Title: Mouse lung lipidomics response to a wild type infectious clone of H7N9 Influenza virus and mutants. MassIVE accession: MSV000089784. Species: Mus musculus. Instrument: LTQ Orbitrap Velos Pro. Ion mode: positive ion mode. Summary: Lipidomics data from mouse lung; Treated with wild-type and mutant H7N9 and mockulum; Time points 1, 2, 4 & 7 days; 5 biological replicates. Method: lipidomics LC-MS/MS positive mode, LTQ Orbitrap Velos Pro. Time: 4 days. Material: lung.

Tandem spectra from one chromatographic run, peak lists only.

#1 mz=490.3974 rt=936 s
123.120(5)
155.020(12)
172.141(6)
185.104(3)
210.961(3)
301.136(3)
320.297(3)
344.311(10)
358.313(10)
367.354(3)
385.343(4)
402.285(3)
409.323(6)
417.359(3)
427.278(22)
430.199(3)
431.437(8)
432.502(4)
434.323(3)
437.081(3)
445.263(25)
454.505(4)
458.370(100)
459.392(18)
462.213(4)
472.317(19)
473.423(22)
474.343(5)

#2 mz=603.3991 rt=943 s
267.212(3)
319.326(4)
462.431(5)
505.422(4)
506.394(2)
518.354(56)
529.671(2)
542.422(2)
543.393(5)
544.412(10)
545.377(100)
546.114(3)
585.380(11)
586.366(7)

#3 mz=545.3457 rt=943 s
98.936(2)
104.106(38)
105.110(6)
125.000(3)
145.990(3)
146.981(17)
184.072(100)
184.879(2)
185.076(20)
201.083(2)
232.841(2)
340.292(10)
367.077(3)
386.028(2)
425.263(2)
486.262(10)
527.326(6)

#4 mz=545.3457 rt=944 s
184.016(22)
185.135(8)
195.101(2)
339.271(2)
351.333(3)
353.208(2)
371.258(2)
446.853(2)
457.292(6)
463.408(4)
470.505(2)
471.465(4)
481.470(2)
482.279(5)
485.330(14)
486.337(39)
487.279(10)
498.016(3)
499.737(6)
500.434(12)
503.145(2)
509.094(3)
527.371(100)
528.405(30)

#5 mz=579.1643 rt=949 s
271.242(2)
279.204(4)
322.054(3)
323.111(3)
335.125(9)
433.208(12)
467.126(2)
497.232(3)
519.412(4)
523.156(12)
549.204(100)
549.848(4)
561.221(12)

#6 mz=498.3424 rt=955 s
104.076(9)
105.096(3)
184.042(34)
185.023(14)
186.015(7)
478.396(5)
479.413(66)
480.383(100)
481.098(6)

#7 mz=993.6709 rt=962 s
104.106(75)
105.110(14)
184.072(100)
185.076(19)
186.077(7)
258.109(2)
478.326(9)
479.330(12)
480.332(8)
496.337(40)
497.340(59)
498.343(40)

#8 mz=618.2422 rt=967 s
141.075(4)
184.017(9)
225.933(67)
288.981(7)
290.107(3)
305.901(25)
343.991(5)
345.911(8)
412.210(3)
455.315(4)
477.343(4)
478.343(67)
479.348(7)
497.283(3)
500.456(4)
504.251(5)
516.347(6)
530.373(5)
537.528(4)
549.422(46)
559.457(6)
573.391(11)
574.474(100)
575.421(3)
582.350(5)
583.435(4)
600.197(58)
601.305(26)

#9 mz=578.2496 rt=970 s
249.994(2)
268.025(4)
294.017(3)
321.968(53)
324.025(3)
437.316(2)
488.261(12)
501.246(2)
517.399(3)
518.352(12)
520.388(3)
560.302(100)
561.257(5)
570.002(3)

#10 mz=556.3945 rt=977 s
257.183(2)
328.095(4)
371.274(3)
415.309(55)
425.489(3)
426.420(3)
429.414(4)
433.388(6)
451.525(4)
453.487(3)
457.371(3)
475.433(11)
477.349(3)
480.418(3)
493.434(25)
496.243(5)
497.411(20)
498.372(100)
499.296(3)
511.353(42)
512.364(3)
518.247(3)
520.307(4)
521.462(2)
524.363(4)
538.393(30)
539.380(61)
547.828(3)

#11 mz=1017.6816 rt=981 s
104.106(19)
184.072(100)
478.325(5)
496.336(20)
522.351(4)

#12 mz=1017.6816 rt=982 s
478.357(13)
496.346(79)
504.363(12)
510.346(9)
522.360(100)
523.060(3)
536.329(5)
625.496(42)
679.503(6)
958.701(4)

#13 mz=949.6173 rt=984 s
303.173(14)
329.248(17)
441.345(18)
503.479(14)
590.653(24)
592.431(31)
615.429(15)
618.448(15)
633.408(15)
640.438(27)
660.199(22)
689.598(19)
739.714(17)
763.800(22)
764.663(19)
792.472(18)
806.447(16)
862.867(18)
865.530(19)
879.547(15)
890.806(22)
891.683(28)
893.523(22)
922.761(23)
928.301(23)
931.586(100)
936.545(21)
940.398(32)

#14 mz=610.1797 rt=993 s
100.112(3)
149.044(19)
167.054(3)
184.072(25)
203.006(3)
221.083(32)
225.042(3)
239.094(14)
262.082(2)
266.998(5)
281.050(15)
285.008(35)
299.060(22)
344.974(5)
355.068(100)
400.982(13)
415.034(9)
418.992(8)
489.057(2)

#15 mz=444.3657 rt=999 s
144.989(50)
149.186(4)
163.127(4)
177.124(6)
185.172(5)
213.167(4)
239.110(10)
241.253(6)
255.124(9)
265.223(28)
269.242(11)
283.229(20)
290.315(5)
297.258(6)
311.229(14)
319.305(4)
325.241(6)
339.267(6)
363.292(17)
367.296(70)
368.242(6)
381.239(46)
384.285(8)
385.334(100)
386.347(6)
399.195(54)
426.346(34)
427.282(21)

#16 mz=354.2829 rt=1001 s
103.043(100)
175.102(70)
309.226(5)
336.288(14)
337.227(37)

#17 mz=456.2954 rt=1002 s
313.315(4)
314.236(3)
315.252(14)
375.345(2)
393.321(10)
411.267(11)
436.265(6)
438.241(100)
439.402(5)

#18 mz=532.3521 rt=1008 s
100.112(4)
319.107(16)
375.170(100)
391.310(8)
431.232(23)
487.293(2)

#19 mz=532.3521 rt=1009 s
389.382(8)
390.402(6)
391.356(38)
431.278(22)
469.440(3)
473.322(4)
486.442(4)
487.361(100)
488.101(6)
514.339(11)
515.447(6)

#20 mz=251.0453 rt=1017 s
101.128(4)
111.114(2)
115.133(2)
117.108(10)
121.132(5)
123.055(10)
139.160(3)
149.165(6)
150.926(5)
159.012(3)
166.166(3)
167.127(2)
175.043(26)
175.843(4)
177.163(6)
189.171(3)
191.120(9)
193.211(5)
204.124(3)
205.219(5)
209.138(12)
215.155(23)
233.109(100)
233.938(6)
241.771(3)

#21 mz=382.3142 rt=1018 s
97.099(3)
103.050(100)
109.109(2)
125.110(4)
151.060(3)
168.818(4)
170.979(2)
175.040(54)
184.112(2)
236.198(3)
267.904(3)
271.923(3)
277.247(2)
283.208(2)
308.280(7)
319.138(4)
320.174(4)
322.317(5)
323.315(3)
334.148(3)
337.121(42)
341.133(3)
346.196(13)
347.312(7)
364.323(100)
365.348(25)
366.717(5)
373.879(3)

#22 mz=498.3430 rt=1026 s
104.099(5)
184.035(16)
185.015(7)
186.027(5)
435.327(6)
437.258(13)
453.308(5)
478.415(5)
479.370(4)
480.362(100)
481.392(6)

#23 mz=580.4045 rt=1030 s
183.991(100)
184.774(6)
296.123(2)
324.159(2)
352.122(3)
433.442(2)
439.363(23)
480.950(4)
482.409(5)
499.379(3)
506.521(2)
517.390(8)
520.403(10)
521.229(4)
522.466(32)
523.135(2)
534.659(4)
535.509(21)
537.218(2)
544.409(3)
562.527(34)
563.483(3)

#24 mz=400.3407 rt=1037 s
84.991(8)
239.186(12)
300.131(4)
341.233(100)
342.097(3)
355.235(2)
382.183(2)
400.338(32)

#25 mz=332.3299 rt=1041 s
119.093(12)
123.042(7)
169.131(25)
171.100(9)
185.187(26)
186.091(32)
193.068(6)
199.128(8)
213.136(10)
227.132(11)
247.063(6)
253.052(11)
254.960(14)
256.184(5)
257.251(6)
258.218(19)
269.198(40)
272.268(12)
273.165(10)
274.164(5)
287.115(100)
288.129(9)
290.199(38)
291.079(8)
296.143(8)
297.256(7)
314.241(56)
315.163(44)

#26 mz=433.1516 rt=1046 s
210.974(2)
215.101(11)
223.005(5)
244.903(7)
271.145(14)
275.019(2)
279.090(24)
318.912(3)
320.958(40)
321.748(4)
322.894(14)
335.125(96)
369.221(2)
373.181(3)
377.079(100)
378.054(3)
388.271(3)
415.225(9)
416.285(2)

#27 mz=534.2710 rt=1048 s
433.169(100)
433.785(6)
478.228(30)
488.439(2)
489.277(15)

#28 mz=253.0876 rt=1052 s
99.071(3)
109.133(3)
111.130(7)
123.127(4)
127.109(3)
135.079(4)
141.062(5)
151.035(3)
165.099(4)
169.062(6)
177.030(5)
179.226(3)
183.152(4)
193.163(15)
195.052(33)
197.052(7)
198.117(6)
208.231(2)
210.967(60)
211.812(4)
217.129(27)
217.794(2)
225.266(9)
235.150(100)
236.015(8)

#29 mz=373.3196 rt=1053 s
161.204(5)
169.134(4)
175.204(5)
177.166(4)
183.173(3)
187.191(4)
189.107(5)
211.224(5)
215.226(5)
227.079(5)
229.203(4)
243.240(4)
269.332(10)
283.272(8)
284.324(8)
293.293(16)
310.086(16)
311.245(26)
313.276(12)
315.273(6)
328.188(100)
329.191(8)
331.161(12)
332.204(4)
355.244(33)
356.274(11)
357.109(87)
358.070(3)

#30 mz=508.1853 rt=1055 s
95.024(3)
100.111(4)
104.106(8)
149.045(7)
159.010(3)
169.829(3)
169.936(3)
179.074(3)
184.072(16)
223.062(41)
225.042(3)
281.050(19)
285.010(5)
297.080(5)
298.040(3)
299.061(25)
339.285(13)
355.068(15)
367.282(100)
408.374(3)
419.245(3)
433.163(3)
493.157(3)

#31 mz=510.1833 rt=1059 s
104.106(17)
184.072(100)
492.343(4)

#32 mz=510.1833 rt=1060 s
149.004(5)
150.996(2)
166.896(5)
183.993(26)
222.980(6)
223.995(2)
224.984(6)
297.048(6)
298.040(3)
299.037(10)
371.110(6)
372.089(5)
373.081(28)
446.004(3)
447.101(61)
447.768(2)
463.719(5)
465.021(100)
491.369(4)
492.354(36)
493.412(3)

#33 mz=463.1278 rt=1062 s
196.995(5)
259.073(3)
297.135(10)
308.205(3)
309.322(2)
333.219(3)
349.216(2)
364.229(3)
365.370(2)
375.457(3)
377.209(3)
382.239(2)
389.304(3)
400.323(6)
403.265(5)
404.289(3)
405.233(4)
407.179(7)
417.248(6)
418.448(6)
419.267(13)
420.318(8)
427.202(6)
428.412(3)
444.331(23)
445.276(55)
446.102(100)
446.980(6)

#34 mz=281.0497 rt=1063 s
113.128(3)
123.088(4)
137.147(2)
139.169(4)
151.127(4)
153.112(2)
155.098(3)
163.134(4)
165.151(4)
169.181(2)
177.209(3)
179.187(4)
189.237(4)
193.223(2)
195.071(3)
207.169(2)
210.016(2)
221.124(8)
223.179(4)
225.168(2)
235.121(11)
245.198(30)
246.269(9)
253.253(3)
263.210(100)
264.197(22)

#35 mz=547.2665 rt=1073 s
184.114(10)
197.080(6)
207.173(4)
283.299(6)
293.266(6)
341.143(4)
355.276(4)
362.234(15)
407.348(4)
428.369(4)
434.307(7)
442.375(4)
445.382(9)
459.382(10)
460.315(8)
471.326(7)
483.585(9)
484.446(5)
486.160(5)
487.332(19)
488.257(5)
489.416(7)
491.230(20)
502.394(10)
505.115(5)
528.634(33)
529.465(100)
530.377(42)

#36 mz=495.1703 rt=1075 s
142.999(2)
146.929(6)
194.983(17)
208.978(7)
210.987(5)
288.950(100)
289.755(2)
439.106(6)
450.413(3)
465.151(8)
476.390(6)
477.364(11)

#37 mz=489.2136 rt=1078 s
117.008(4)
121.131(3)
125.069(4)
133.084(5)
147.020(10)
217.078(5)
224.976(5)
265.027(4)
292.876(4)
298.159(4)
312.910(4)
321.027(52)
370.085(4)
377.089(100)
400.980(6)
418.997(7)
432.818(4)
433.151(55)
489.213(93)

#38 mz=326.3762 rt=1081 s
123.148(7)
163.106(10)
175.041(16)
183.150(9)
195.206(7)
238.171(8)
239.236(6)
248.236(6)
250.932(100)
252.105(8)
253.175(6)
255.124(5)
265.330(4)
266.210(11)
267.172(18)
268.133(13)
269.165(6)
273.270(4)
281.241(43)
282.306(8)
284.198(10)
290.147(5)
291.169(8)
294.141(4)
296.329(4)
304.953(4)
308.236(66)
309.248(34)

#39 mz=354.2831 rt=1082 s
103.040(100)
175.085(72)
267.039(8)
309.301(4)
337.265(32)

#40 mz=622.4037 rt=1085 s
184.008(100)
184.810(2)
464.345(2)
481.538(2)
496.392(21)
502.268(2)
525.425(2)
559.404(3)
565.198(2)
587.444(2)
604.430(15)
605.435(9)

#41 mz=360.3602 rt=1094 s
119.032(49)
240.237(100)
241.215(3)
261.157(2)
278.997(3)
287.135(4)
297.203(14)
299.996(2)
315.235(24)
325.230(2)
342.232(13)
343.184(8)
360.358(64)

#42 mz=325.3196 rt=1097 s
309.959(29)
325.322(100)

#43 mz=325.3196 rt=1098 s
151.177(5)
153.182(2)
165.149(4)
181.122(4)
193.177(3)
194.142(3)
205.168(3)
221.130(3)
227.194(5)
237.121(6)
239.197(6)
247.248(4)
249.238(3)
251.228(4)
253.130(3)
259.182(3)
265.183(11)
267.171(9)
271.297(3)
279.252(11)
280.198(20)
281.186(4)
289.342(17)
290.342(3)
293.305(6)
297.287(2)
307.280(100)
308.214(10)

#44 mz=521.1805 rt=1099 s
169.148(6)
184.059(25)
313.305(5)
407.166(6)
425.322(6)
426.359(5)
433.253(5)
447.434(4)
457.386(4)
458.327(12)
459.398(4)
460.408(8)
461.279(14)
462.224(7)
463.302(12)
474.523(5)
475.379(18)
476.409(22)
477.342(4)
479.110(5)
485.186(8)
486.047(5)
490.181(5)
502.370(90)
503.381(100)
504.382(21)
505.096(7)
513.026(11)

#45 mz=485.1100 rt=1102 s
104.090(25)
151.079(7)
281.193(9)
291.269(11)
338.378(8)
349.339(12)
359.325(17)
364.252(10)
365.219(16)
397.331(19)
403.440(9)
404.427(9)
409.429(11)
411.322(17)
415.361(8)
421.387(45)
422.339(52)
423.471(12)
425.296(36)
427.343(22)
429.373(9)
439.325(52)
440.422(56)
441.530(10)
443.113(7)
467.370(100)
468.386(19)
476.842(11)

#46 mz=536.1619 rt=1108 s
99.043(3)
110.096(4)
147.065(4)
149.044(60)
167.054(11)
173.080(21)
184.072(21)
185.127(13)
199.143(3)
221.083(13)
223.062(11)
225.041(4)
239.093(6)
266.282(3)
281.049(77)
299.060(100)
320.293(7)
321.297(3)
326.963(7)
341.016(9)
344.974(25)
355.067(3)
359.026(16)
364.259(5)
389.350(11)
415.034(42)
417.855(7)
476.867(4)

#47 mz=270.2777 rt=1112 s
137.074(4)
156.164(3)
158.079(100)
168.121(3)
169.164(2)
172.101(7)
207.130(3)
210.156(7)
214.157(4)
224.226(5)
225.133(6)
226.126(4)
234.161(11)
235.138(10)
238.226(8)
242.210(5)
249.024(2)
252.151(80)
253.228(45)

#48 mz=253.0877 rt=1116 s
59.075(29)
99.104(2)
113.131(3)
115.087(3)
121.119(4)
123.095(4)
127.009(3)
138.140(3)
141.067(3)
151.128(5)
153.169(5)
169.063(9)
175.213(3)
177.060(5)
179.154(4)
189.208(3)
192.979(10)
193.816(2)
194.992(48)
197.147(13)
207.140(24)
209.131(2)
211.008(77)
217.228(27)
225.142(6)
235.185(100)
236.150(10)

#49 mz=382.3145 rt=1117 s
100.112(7)
103.075(100)
109.101(11)
156.090(6)
158.053(5)
160.885(5)
160.892(4)
161.925(6)
247.887(6)
279.046(6)

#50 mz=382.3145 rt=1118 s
103.044(100)
137.118(2)
152.093(4)
175.065(54)
180.116(2)
195.121(2)
236.084(2)
238.174(3)
265.129(2)
283.249(3)
294.285(3)
301.155(5)
309.145(2)
319.201(5)
322.337(11)
323.261(5)
324.262(6)
337.300(43)
340.223(5)
341.421(2)
364.216(65)
365.258(22)

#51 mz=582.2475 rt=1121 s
244.996(5)
321.027(14)
377.089(64)
433.151(100)
481.128(2)
537.189(2)
